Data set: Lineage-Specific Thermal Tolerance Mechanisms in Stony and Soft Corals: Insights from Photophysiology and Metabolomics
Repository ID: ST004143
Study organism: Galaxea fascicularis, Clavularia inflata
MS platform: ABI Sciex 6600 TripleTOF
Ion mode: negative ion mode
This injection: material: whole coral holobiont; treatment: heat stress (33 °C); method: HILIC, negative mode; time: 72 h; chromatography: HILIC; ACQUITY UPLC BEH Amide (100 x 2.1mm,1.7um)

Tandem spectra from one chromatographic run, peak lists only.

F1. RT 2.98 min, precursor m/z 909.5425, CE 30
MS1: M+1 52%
strong (>30%): 657.495 909.551

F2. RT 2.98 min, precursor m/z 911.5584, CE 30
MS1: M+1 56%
strong (>30%): 911.568
weak (<5%): 908.671 909.547

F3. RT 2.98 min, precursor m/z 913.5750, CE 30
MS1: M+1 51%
strong (>30%): 913.583
weak (<5%): 910.668

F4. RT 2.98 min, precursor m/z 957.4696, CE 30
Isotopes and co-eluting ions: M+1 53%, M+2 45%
strong (>30%): 957.480
medium (5-30%): 913.563 913.589
weak (<5%): 462.307 903.468 903.506 913.644 921.477 921.505 921.533

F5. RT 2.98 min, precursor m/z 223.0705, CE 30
strong (>30%): 41.999 65.999 106.032 149.032
medium (5-30%): 40.021 59.016 78.039

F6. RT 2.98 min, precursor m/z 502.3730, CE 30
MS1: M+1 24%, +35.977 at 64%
strong (>30%): 283.262 305.242 464.308 466.320 502.377
medium (5-30%): 218.099 236.105 305.260 403.279

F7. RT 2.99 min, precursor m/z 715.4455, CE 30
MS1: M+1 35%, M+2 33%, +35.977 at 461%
strong (>30%): 657.500 715.450
medium (5-30%): 301.217 520.331
weak (<5%): 475.267 657.558

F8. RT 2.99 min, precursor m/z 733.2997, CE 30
strong (>30%): 657.474 657.513 659.478
medium (5-30%): 715.441

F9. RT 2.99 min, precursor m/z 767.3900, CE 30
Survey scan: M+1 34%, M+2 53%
strong (>30%): 731.419 767.387
medium (5-30%): 729.434

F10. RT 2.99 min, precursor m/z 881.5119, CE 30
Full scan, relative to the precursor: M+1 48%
strong (>30%): 881.519
weak (<5%): 881.475

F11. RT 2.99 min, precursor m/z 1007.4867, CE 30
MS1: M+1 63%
strong (>30%): 971.526 1007.489
medium (5-30%): 436.273 881.515
weak (<5%): 969.500 969.534

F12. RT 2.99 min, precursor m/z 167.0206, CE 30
strong (>30%): 42.000 148.977
